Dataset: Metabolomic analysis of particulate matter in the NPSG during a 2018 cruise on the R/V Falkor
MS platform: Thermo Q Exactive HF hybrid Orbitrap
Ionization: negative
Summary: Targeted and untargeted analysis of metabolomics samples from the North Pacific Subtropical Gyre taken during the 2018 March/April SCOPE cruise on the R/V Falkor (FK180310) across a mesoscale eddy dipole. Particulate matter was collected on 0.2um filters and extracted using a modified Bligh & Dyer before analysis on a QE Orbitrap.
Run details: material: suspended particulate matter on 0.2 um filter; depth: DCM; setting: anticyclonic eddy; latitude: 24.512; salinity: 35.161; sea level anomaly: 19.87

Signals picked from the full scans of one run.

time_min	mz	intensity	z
2.10	91.021	1.6e6	-
2.10	205.071	1.2e6	-
2.11	161.081	8.1e5	-
2.13	60.967	7.7e5	-
2.13	61.017	7.7e5	-
2.14	60.983	8.6e5	-
2.16	61.001	1.0e6	-
2.24	74.993	2.2e6	-
2.24	60.983	1.3e6	-
2.28	156.012	2.2e6	-
2.30	91.021	1.5e6	-
2.30	132.056	8.7e5	-
2.37	91.021	1.6e6	-
2.43	83.024	1.7e6	-
2.43	60.983	1.0e6	-
2.45	109.040	1.1e6	-
2.57	61.001	1.2e6	-
2.69	129.060	2.6e6	-
2.72	124.990	8.2e5	-
2.74	60.983	1.1e6	-
2.83	60.983	1.2e6	-
2.89	61.001	9.1e5	-
2.95	106.040	3.8e6	-
2.96	114.935	8.4e5	-
2.98	337.906	2.0e6	-
2.98	339.904	8.6e5	-
2.99	60.983	1.1e6	-
3.09	137.035	9.6e5	-
3.12	60.967	7.2e5	-
3.15	60.983	1.0e6	-
3.21	106.040	4.4e6	-
3.21	83.024	1.5e6	-
3.21	107.035	1.5e6	-
3.21	109.040	1.1e6	-
3.21	132.056	7.4e5	-
3.25	114.019	7.4e5	-
3.30	60.983	1.2e6	-
3.33	115.026	2.4e6	-
3.36	106.040	5.7e6	-
3.36	114.019	1.3e6	-
3.36	132.056	8.7e5	-
3.45	60.967	8.0e5	-
3.48	106.040	3.6e6	-
3.48	83.024	1.4e6	-
3.63	60.983	1.1e6	-
3.84	136.040	3.2e6	1
3.89	106.040	9.5e6	1
3.89	107.035	2.9e6	-
3.89	83.024	2.9e6	-
3.89	109.040	1.9e6	-
3.89	145.051	1.4e6	-
3.89	132.056	1.4e6	-
3.89	91.029	1.2e6	-
3.89	65.013	1.1e6	-
3.89	82.040	1.0e6	-
3.89	92.024	9.0e5	-
3.89	68.013	8.0e5	-
4.08	179.087	1.6e6	-
4.08	60.983	1.2e6	-
4.21	60.983	9.6e5	-
4.22	114.935	7.3e5	-
4.25	106.040	5.3e6	-
4.25	107.035	1.4e6	-
4.25	132.056	1.1e6	-
4.30	60.983	1.0e6	-
4.37	60.983	1.0e6	-
4.46	61.987	3.4e6	-
4.57	107.035	1.7e6	-
4.62	106.040	5.5e6	-
4.63	61.987	1.7e7	-
4.65	126.904	9.9e5	-
4.69	60.983	1.1e6	-
4.75	126.904	2.4e6	-
4.80	61.001	1.1e6	-
4.92	106.040	4.5e6	-
4.92	107.035	1.4e6	-
4.98	106.040	3.6e6	-
4.99	89.023	2.2e6	-
5.03	60.967	9.4e5	-
5.06	61.987	6.2e6	-
5.15	89.023	2.1e6	-
5.16	94.979	7.2e6	-
5.21	61.017	7.9e5	-
5.22	60.967	1.1e6	-
5.30	106.040	4.1e6	-
5.30	109.040	9.8e5	-
5.30	132.056	8.1e5	-
5.31	107.035	1.3e6	-
5.33	60.983	1.1e6	-
5.35	60.967	7.5e5	-
5.39	60.983	1.0e6	-
5.45	106.040	7.6e6	-
5.45	107.035	2.1e6	-
5.45	83.024	2.0e6	-
5.45	109.040	1.5e6	-
5.45	132.056	1.0e6	-
5.45	91.029	1.0e6	-
5.45	65.013	9.3e5	-
5.62	61.987	2.2e6	-
5.62	128.034	8.9e5	-
5.68	60.983	1.0e6	-
5.78	128.034	1.1e6	-
5.80	60.983	1.1e6	-
5.92	106.040	7.0e6	1
5.92	107.035	2.0e6	-
5.92	91.029	7.5e5	-
5.98	132.056	1.1e6	-
6.09	124.990	1.1e6	-
6.12	74.993	2.1e6	-
6.14	106.040	7.7e6	1
6.14	83.024	2.3e6	-
6.14	107.035	2.0e6	-
6.14	109.040	1.8e6	-
6.14	91.029	1.0e6	-
6.14	60.983	9.7e5	-
6.20	126.997	9.7e5	-
6.21	74.993	2.1e6	-
6.24	82.040	8.6e5	-
6.32	60.967	8.8e5	-
6.33	61.017	8.1e5	-
6.35	60.983	1.1e6	-
6.36	107.035	1.8e6	-
6.36	145.050	9.3e5	-
6.39	61.987	1.8e6	-
6.50	106.040	6.5e6	-
6.50	107.035	2.0e6	-
6.50	91.029	9.0e5	-
6.70	150.041	2.8e6	1
6.71	60.983	1.0e6	-
6.73	153.039	1.0e6	-
6.74	107.035	1.6e6	-
6.77	60.967	8.2e5	-
6.85	60.983	1.2e6	-
6.88	173.045	8.6e5	-
6.93	91.029	8.0e5	-
6.94	106.040	4.9e6	1
6.94	109.040	1.0e6	-
6.94	132.056	9.7e5	-
6.99	60.982	7.3e5	-
7.06	205.071	1.0e6	-
7.09	61.017	7.3e5	-
7.11	61.001	9.5e5	-
7.12	60.983	1.1e6	-
7.17	61.001	1.2e6	-
7.21	107.035	1.3e6	-
7.27	60.982	8.7e5	-
7.32	303.681	1.5e6	-
7.32	61.001	1.3e6	-
7.33	305.679	8.5e5	-
7.35	60.983	1.1e6	-
7.38	301.683	1.1e6	-
7.44	264.737	3.6e6	-
7.46	373.607	2.7e6	-
7.46	392.820	1.1e6	-
7.46	391.667	9.3e5	-
7.46	389.669	8.7e5	-
7.46	222.765	7.3e5	-
7.47	80.916	7.3e7	-
7.47	266.734	1.4e6	-
7.47	75.993	7.4e5	-
7.49	78.918	6.2e7	-
7.49	262.739	3.2e6	-
7.50	142.916	7.0e6	-
7.52	60.983	1.1e6	-
7.55	260.741	1.0e6	1
7.56	140.918	6.8e6	-
7.58	90.970	1.5e6	-
7.59	109.040	8.0e5	-
7.61	106.040	4.9e6	-
7.61	74.993	4.7e6	-
7.61	76.990	7.9e5	-
7.73	60.983	1.2e6	-
7.76	60.967	8.9e5	-
7.76	61.017	7.6e5	-
7.80	107.035	1.2e6	-
7.82	132.983	8.7e5	-
7.83	182.824	2.7e6	-
7.85	180.826	1.4e6	-
7.94	184.822	1.3e6	-
7.94	178.815	7.3e5	-
7.95	96.969	1.7e6	-
8.05	197.808	3.0e7	-
8.05	195.811	2.5e7	-
8.05	199.805	1.5e7	-
8.05	160.841	8.6e6	-
8.05	162.838	8.1e6	-
8.05	106.040	5.0e6	1
8.05	107.035	1.2e6	-
8.05	132.056	1.0e6	-
8.09	220.786	1.7e6	1
8.09	98.966	1.1e6	-
8.12	216.791	8.3e5	-
8.14	218.789	1.9e6	1
8.15	176.836	2.0e6	-
8.17	174.839	3.5e6	-
8.17	172.841	2.0e6	1
8.30	131.889	1.6e6	-
8.32	61.987	2.2e6	-
8.36	92.959	1.5e6	-
8.55	78.918	5.8e6	-
8.55	94.924	9.5e5	-
8.67	94.924	1.0e6	-
8.88	160.841	1.7e7	-
8.88	197.808	1.6e7	-
8.88	162.838	1.6e7	-
8.88	195.811	1.3e7	-
8.88	199.805	7.7e6	-
8.88	92.927	2.8e6	-
8.88	94.924	1.9e6	-
8.88	132.867	1.5e6	-
8.88	134.864	1.2e6	-
9.11	160.841	2.4e6	-
9.11	162.838	2.3e6	-
9.11	197.807	1.5e6	-
9.11	164.835	7.5e5	-
9.25	74.939	8.8e5	-
9.28	61.987	1.4e7	-
9.28	89.968	1.6e6	-
9.28	197.973	1.3e6	-
9.31	87.971	2.4e6	-
9.31	74.939	9.9e5	-
9.33	72.942	4.9e6	-
9.33	140.975	3.1e6	-
9.33	142.972	3.0e6	-
9.33	195.976	2.7e6	-
9.33	193.979	2.0e6	-
9.33	144.969	9.5e5	-
9.34	70.945	6.0e6	-
9.37	162.838	9.3e5	-
9.37	160.841	9.0e5	-
9.43	144.869	2.4e6	-
9.45	148.863	7.5e5	-
9.46	146.866	2.3e6	-
9.51	130.888	4.9e7	1
9.51	128.891	4.4e7	1
9.52	134.883	3.5e6	1
9.54	94.924	8.7e5	-
9.56	126.903	1.5e6	-
9.56	128.899	1.1e6	-
9.57	110.925	7.1e6	1
9.57	114.919	1.4e6	1
9.57	155.910	9.5e5	1
9.59	224.812	2.3e6	1
9.59	222.815	1.3e6	1
9.59	168.916	9.3e5	-
9.59	228.806	8.3e5	1
9.59	206.846	7.8e5	1
9.59	188.879	7.4e5	1
9.60	170.913	7.9e5	1
9.62	96.969	1.3e7	1
9.65	92.959	3.1e6	1
9.65	108.936	7.5e5	-
9.67	132.867	1.1e6	-
9.67	150.950	9.1e5	-
9.68	76.990	9.6e5	-
9.76	124.006	7.6e5	-
9.77	205.071	1.7e6	-
9.88	106.040	4.7e6	-
9.88	107.035	1.5e6	-
9.96	76.990	9.8e5	-
10.02	107.035	1.2e6	-
10.02	132.056	9.0e5	-
10.08	353.149	2.2e6	-
10.14	60.983	9.8e5	-
10.19	106.040	4.5e6	-
10.19	107.035	1.7e6	-
10.20	165.019	7.5e5	-
10.25	60.982	7.8e5	-
10.26	61.987	3.2e6	-
10.32	98.966	1.7e6	-
10.34	109.040	1.1e6	-
10.50	60.983	8.8e5	-
10.55	94.979	4.7e6	-
10.56	351.041	7.4e5	-
10.59	60.983	9.4e5	-
10.61	132.983	2.2e6	-
10.68	76.990	1.3e6	-
10.73	92.959	7.3e5	-
10.80	146.045	1.5e6	1
10.85	60.983	8.5e5	-
10.88	132.983	2.2e6	-
10.89	98.966	1.0e6	-
10.91	107.035	1.7e6	-
10.91	132.056	1.0e6	-
10.92	161.045	7.6e5	1
10.92	61.001	7.6e5	-
10.97	248.973	2.9e7	1
10.97	353.150	2.1e6	-
10.97	60.983	9.3e5	-
11.02	106.040	4.8e6	-
11.02	145.051	8.0e5	-
11.03	76.990	1.3e6	-
11.08	96.969	2.5e6	-
11.17	75.993	1.2e6	-
11.23	74.993	8.3e6	-
11.26	132.983	2.3e6	-
11.32	96.969	2.1e6	-
11.36	106.040	5.5e6	-
11.36	107.035	2.1e6	-
11.36	109.040	1.4e6	-
11.36	132.056	1.1e6	-
11.36	145.051	1.0e6	-
11.36	91.029	8.1e5	-
11.39	60.983	9.7e5	-
11.41	60.983	1.1e6	-
11.48	121.043	2.6e6	1
11.50	117.018	1.1e6	-
11.53	61.017	7.3e5	-
11.56	148.961	8.9e5	-
11.68	106.040	4.7e6	-
11.68	147.029	1.7e6	-
11.71	61.000	1.1e6	-
11.74	60.983	1.0e6	-
11.86	60.983	9.7e5	-
12.09	132.983	2.3e6	-
12.13	106.040	5.6e6	1
12.13	107.035	2.0e6	-
12.13	109.040	1.5e6	-
12.13	83.024	1.4e6	-
12.13	145.051	1.0e6	-
12.24	60.983	9.6e5	-
12.27	90.970	3.6e6	-
12.27	76.990	1.3e6	-
12.27	103.003	8.6e5	-
12.28	132.983	2.2e6	-
12.44	132.983	2.1e6	-
12.47	60.983	9.5e5	-
12.57	60.983	1.1e6	-
12.63	132.983	2.1e6	-
12.75	61.001	1.2e6	-
12.77	107.035	1.9e6	-
12.77	65.013	8.0e5	-
12.77	145.051	7.7e5	-
12.78	132.983	2.0e6	-
12.84	107.035	1.5e6	-
12.84	132.056	1.1e6	-
12.84	91.029	7.6e5	-
12.89	132.983	1.8e6	-
12.92	94.979	2.6e6	-
12.95	171.990	9.9e5	-
12.97	60.992	6.0e8	-
12.97	62.996	6.1e6	-
12.97	118.941	1.5e6	-
12.97	138.937	1.2e6	-
13.00	217.897	1.2e6	-
13.00	96.714	1.1e6	-
13.00	61.115	7.5e5	-
13.03	140.976	9.8e5	-
13.04	106.040	7.2e6	-
13.04	107.035	2.5e6	-
13.04	83.024	2.3e6	-
13.04	109.040	1.7e6	-
13.04	145.051	1.2e6	-
13.07	96.976	2.4e6	-
13.09	174.937	1.1e6	-
13.12	96.941	2.7e6	-
13.12	620.850	8.1e5	-
13.13	412.832	3.1e6	-
13.13	505.857	1.5e6	-
13.13	60.983	1.0e6	-
13.13	428.809	9.5e5	-
13.13	61.001	7.7e5	-
13.13	407.889	7.4e5	-
13.15	96.959	1.6e9	1
13.15	194.927	2.4e8	-
13.15	196.923	2.2e7	-
13.15	330.842	7.2e6	-
13.15	196.931	4.0e6	-
13.15	97.963	2.8e6	-
13.15	532.769	1.8e6	1
13.15	317.861	9.4e5	-
13.16	314.865	3.6e7	1
13.16	97.958	1.3e7	-
13.16	79.956	9.6e6	-
13.16	195.926	3.7e6	-
13.16	176.916	2.8e6	-
13.16	332.838	1.2e6	-
13.16	318.857	9.5e5	-
13.18	97.205	1.7e6	-
13.18	510.799	1.2e6	-
13.18	527.826	8.0e5	-
13.18	294.891	7.6e5	-
13.19	98.963	1.4e7	-
13.19	292.895	4.4e6	-
13.19	390.863	1.1e6	-
13.21	316.861	9.1e6	-
13.21	642.820	1.3e6	-
13.21	625.793	1.3e6	-
13.21	414.828	1.1e6	-
13.21	534.766	1.1e6	-
13.22	176.997	1.5e6	-
13.25	106.040	4.5e6	-
13.25	107.035	1.4e6	-
13.25	83.024	1.3e6	-
13.25	65.013	1.0e6	-
13.28	98.966	1.7e6	-
13.28	61.001	8.5e5	-
13.31	60.983	9.4e5	-
13.36	218.894	1.4e6	-
13.36	252.874	7.4e5	-
